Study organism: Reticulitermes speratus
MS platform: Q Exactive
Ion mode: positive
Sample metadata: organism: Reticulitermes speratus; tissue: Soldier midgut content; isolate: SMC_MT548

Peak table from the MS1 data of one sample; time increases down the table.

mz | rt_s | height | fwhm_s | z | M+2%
556.4420 | 774 | 3.4e4 | 6 | - | -
320.2068 | 778 | 2.6e4 | 79 | - | -
873.5461 | 778 | 2.5e4 | 29 | - | -
379.0975 | 778 | 2.3e4 | 42 | - | -
304.2340 | 783 | 4.1e4 | 23 | - | -
301.8912 | 783 | 2.3e4 | 61 | - | -
512.4158 | 785 | 4.3e4 | 7 | - | -
368.2197 | 785 | 3.4e4 | 10 | - | -
347.2903 | 785 | 2.7e4 | 9 | - | -
352.2458 | 785 | 2.5e4 | 9 | - | -
375.3220 | 786 | 4.4e4 | 9 | - | -
454.2926 | 788 | 4.4e4 | 12 | - | -
285.2212 | 788 | 2.9e4 | 31 | - | -
430.2450 | 788 | 2.6e4 | 9 | - | -
380.9479 | 788 | 2.4e4 | 76 | - | -
278.2478 | 790 | 8.2e4 | 12 | - | -
304.1938 | 790 | 3.1e4 | 10 | - | -
468.3897 | 793 | 5.1e4 | 10 | - | -
328.9153 | 793 | 3.4e4 | 15 | - | -
828.5169 | 793 | 2.6e4 | 78 | - | -
513.8427 | 796 | 3.0e4 | 25 | - | -
323.9569 | 796 | 2.7e4 | 91 | - | -
364.9864 | 796 | 2.6e4 | 84 | - | -
403.2326 | 796 | 2.4e4 | 53 | - | -
354.9320 | 800 | 3.4e4 | 46 | - | -
335.2218 | 800 | 3.1e4 | 40 | - | -
346.9845 | 800 | 2.8e4 | 191 | - | -
483.4082 | 800 | 2.7e4 | 12 | - | -
283.2253 | 800 | 2.3e4 | 114 | - | -
424.3632 | 801 | 4.2e4 | 10 | - | -
282.2791 | 803 | 4.4e4 | 102 | - | -
354.3366 | 803 | 4.0e4 | 7 | - | -
239.1278 | 803 | 3.0e4 | 39 | - | -
463.1312 | 803 | 2.9e4 | 12 | - | -
304.2665 | 805 | 5.5e4 | 47 | - | -
480.1571 | 805 | 5.0e4 | 14 | 1 | -
436.3423 | 805 | 3.7e4 | 22 | - | -
401.2088 | 807 | 5.7e4 | 11 | - | -
658.5103 | 807 | 4.9e4 | 118 | - | -
237.1640 | 807 | 4.7e4 | 108 | - | -
304.1890 | 807 | 3.1e4 | 30 | - | -
274.2739 | 807 | 2.6e4 | 28 | - | -
570.4578 | 808 | 5.7e4 | 109 | - | -
614.4839 | 808 | 5.5e4 | 168 | 1 | -
385.2349 | 808 | 3.8e4 | 12 | - | -
425.9145 | 808 | 2.8e4 | 118 | - | -
285.9690 | 810 | 4.1e4 | 19 | - | -
336.9090 | 810 | 3.0e4 | 47 | - | -
296.9708 | 810 | 2.4e4 | 54 | - | -
380.3372 | 812 | 3.9e4 | 10 | - | -
443.2980 | 812 | 3.6e4 | 10 | - | -
299.2580 | 812 | 3.1e4 | 24 | - | -
438.3429 | 812 | 2.4e4 | 10 | - | -
304.3049 | 814 | 2.9e4 | 22 | - | -
223.0636 | 814 | 2.3e4 | 39 | - | -
366.8653 | 814 | 2.3e4 | 50 | - | -
343.2842 | 814 | 2.3e4 | 51 | - | -
746.5628 | 817 | 4.5e4 | 129 | - | -
681.2532 | 817 | 2.8e4 | 104 | - | -
414.2695 | 817 | 2.6e4 | 84 | - | -
323.9317 | 818 | 3.1e4 | 70 | - | -
328.0114 | 818 | 2.4e4 | 33 | - | -
336.3108 | 820 | 6.2e4 | 12 | - | -
480.2341 | 820 | 3.0e4 | 44 | - | -
319.2844 | 820 | 2.6e4 | 6 | - | -
571.4612 | 820 | 2.3e4 | 76 | - | -
544.3378 | 822 | 4.5e4 | 11 | - | -
526.4317 | 823 | 6.0e4 | 120 | - | -
379.7507 | 823 | 3.3e4 | 15 | - | -
408.2930 | 823 | 3.0e4 | 9 | - | -
724.4398 | 825 | 3.3e4 | 28 | - | -
300.0243 | 825 | 2.4e4 | 34 | - | -
243.0428 | 827 | 2.6e4 | 19 | - | -
659.5137 | 827 | 2.4e4 | 20 | - | -
253.9875 | 827 | 2.3e4 | 37 | - | -
261.9602 | 827 | 2.3e4 | 151 | - | -
292.2845 | 829 | 1.1e5 | 12 | - | -
362.9912 | 829 | 6.2e4 | 52 | - | -
275.2580 | 831 | 1.1e5 | 10 | 1 | -
784.4904 | 831 | 2.4e4 | 65 | - | -
304.2340 | 834 | 3.7e4 | 23 | - | -
790.5889 | 834 | 3.1e4 | 70 | - | -
326.3053 | 835 | 3.1e4 | 8 | - | -
272.0106 | 837 | 3.3e4 | 46 | - | -
311.9457 | 838 | 3.2e4 | 96 | - | -
342.2639 | 838 | 2.7e4 | 248 | - | -
359.9472 | 840 | 2.8e4 | 27 | - | -
430.2437 | 840 | 2.5e4 | 24 | - | -
279.2318 | 840 | 2.5e4 | 118 | - | -
350.3264 | 842 | 9.4e4 | 42 | 1 | -
333.3001 | 842 | 3.1e4 | 25 | - | -
288.9931 | 842 | 2.6e4 | 27 | - | -
438.3790 | 845 | 6.8e4 | 177 | - | -
454.2927 | 845 | 5.8e4 | 8 | - | -
304.2665 | 847 | 5.4e4 | 27 | - | -
399.3945 | 847 | 3.1e4 | 9 | - | -
319.2993 | 847 | 2.5e4 | 10 | - | -
306.3001 | 848 | 1.2e5 | 43 | 1 | -
502.2904 | 848 | 8.5e4 | 12 | - | -
376.3186 | 848 | 7.7e4 | 10 | - | -
653.4152 | 850 | 3.2e4 | 157 | - | -
289.2736 | 854 | 1.0e5 | 23 | - | -
468.8066 | 854 | 2.7e4 | 15 | - | -
433.3789 | 855 | 6.5e4 | 10 | 1 | -
480.2341 | 855 | 3.1e4 | 27 | - | -
343.2843 | 855 | 2.3e4 | 82 | - | -
687.2018 | 857 | 2.4e4 | 28 | - | -
917.5721 | 857 | 2.4e4 | 49 | - | -
401.7634 | 861 | 2.9e4 | 46 | - | -
413.2873 | 862 | 2.7e4 | 10 | - | -
571.4605 | 862 | 2.4e4 | 15 | - | -
513.8424 | 863 | 2.3e4 | 11 | - | -
249.9436 | 865 | 2.8e4 | 80 | - | -
422.2903 | 867 | 3.4e4 | 26 | - | -
304.2338 | 867 | 3.3e4 | 13 | - | -
354.9146 | 867 | 2.5e4 | 31 | - | -
397.3313 | 867 | 2.3e4 | 70 | - | -
565.3626 | 869 | 3.2e4 | 112 | - | -
302.2328 | 869 | 2.4e4 | 35 | - | -
697.4412 | 870 | 2.7e4 | 26 | - | -
555.3537 | 872 | 2.6e4 | 64 | - | -
374.3028 | 873 | 4.0e4 | 12 | - | -
544.3377 | 873 | 2.7e4 | 12 | - | -
350.0602 | 875 | 6.3e4 | 163 | - | -
304.2299 | 875 | 5.9e4 | 56 | - | -
550.3503 | 875 | 3.9e4 | 12 | - | -
527.4349 | 875 | 2.6e4 | 40 | - | -
425.9145 | 875 | 2.5e4 | 43 | - | -
366.8656 | 875 | 2.3e4 | 37 | - | -
246.1701 | 877 | 2.9e4 | 96 | - | -
550.2180 | 877 | 2.5e4 | 18 | - | -
482.4054 | 879 | 5.7e4 | 161 | - | -
320.2068 | 879 | 2.7e4 | 37 | - | -
291.9906 | 881 | 3.9e4 | 15 | - | -
274.0179 | 882 | 2.5e4 | 113 | - | -
490.8190 | 882 | 2.5e4 | 10 | - | -
411.3218 | 883 | 1.1e5 | 10 | 1 | -
433.3037 | 883 | 3.9e4 | 10 | - | -
379.7504 | 883 | 2.3e4 | 15 | - | -
533.3411 | 885 | 8.5e4 | 42 | - | -
350.8925 | 885 | 3.0e4 | 57 | - | -
311.9456 | 885 | 2.5e4 | 45 | - | -
325.3215 | 887 | 4.0e4 | 11 | - | -
794.3248 | 887 | 3.4e4 | 144 | - | -
282.9047 | 887 | 2.7e4 | 181 | - | -
392.9938 | 887 | 2.7e4 | 49 | - | -
310.9775 | 887 | 2.4e4 | 91 | - | -
324.9931 | 887 | 2.3e4 | 16 | - | -
245.2264 | 889 | 8.7e4 | 11 | - | -
318.2193 | 889 | 8.2e4 | 11 | - | -
394.3526 | 889 | 3.9e4 | 65 | - | -
364.2157 | 889 | 3.5e4 | 11 | - | -
255.9441 | 889 | 3.2e4 | 87 | - | -
687.2009 | 889 | 2.7e4 | 41 | - | -
559.5198 | 889 | 2.5e4 | 7 | - | -
357.2357 | 890 | 5.0e4 | 19 | - | -
474.1358 | 890 | 3.0e4 | 27 | - | -
357.3000 | 890 | 2.5e4 | 101 | - | -
335.2222 | 892 | 2.9e4 | 30 | - | -
492.3242 | 894 | 5.8e4 | 11 | - | -
284.9358 | 898 | 2.6e4 | 24 | - | -
320.2068 | 898 | 2.4e4 | 53 | - | -
251.0011 | 898 | 2.3e4 | 106 | - | -
502.2907 | 900 | 9.2e4 | 13 | 1 | -
675.4430 | 900 | 6.0e4 | 32 | - | -
333.9743 | 900 | 3.0e4 | 24 | - | -
349.9973 | 900 | 2.3e4 | 21 | - | -
352.3209 | 901 | 7.8e4 | 12 | - | -
273.1849 | 904 | 2.4e4 | 27 | - | -
403.2324 | 906 | 2.3e4 | 17 | - | -
306.3002 | 907 | 5.9e4 | 30 | - | -
380.0164 | 907 | 2.8e4 | 106 | - | -
592.2562 | 907 | 2.8e4 | 9 | - | -
335.2219 | 907 | 2.6e4 | 57 | - | -
552.2670 | 909 | 4.2e4 | 15 | - | -
367.2842 | 909 | 3.9e4 | 12 | - | -
546.2597 | 911 | 6.9e4 | 12 | - | -
568.2410 | 911 | 3.0e4 | 9 | - | -
873.5450 | 911 | 2.4e4 | 12 | - | -
298.8778 | 913 | 2.6e4 | 17 | - | -
681.2533 | 915 | 2.8e4 | 70 | - | -
341.9045 | 915 | 2.7e4 | 84 | - | -
307.2560 | 916 | 2.5e4 | 69 | - | -
317.9356 | 918 | 2.6e4 | 54 | - | -
276.1210 | 918 | 2.4e4 | 28 | - | -
309.0554 | 920 | 2.3e4 | 52 | - | -
310.9774 | 921 | 2.4e4 | 58 | - | -
411.3219 | 925 | 2.9e4 | 8 | - | -
425.9144 | 925 | 2.8e4 | 54 | - | -
555.8553 | 925 | 2.5e4 | 16 | - | -
414.2697 | 927 | 3.0e4 | 81 | - | -
306.8943 | 927 | 2.3e4 | 54 | - | -
386.2537 | 929 | 2.8e4 | 88 | - | -
330.9157 | 929 | 2.7e4 | 12 | - | -
328.9151 | 929 | 2.6e4 | 10 | - | -
495.4274 | 931 | 3.4e4 | 9 | - | -
610.3349 | 931 | 3.0e4 | 12 | - | -
238.0946 | 931 | 2.5e4 | 83 | - | -
555.3534 | 933 | 2.6e4 | 44 | - | -
339.0452 | 935 | 2.6e4 | 190 | - | -
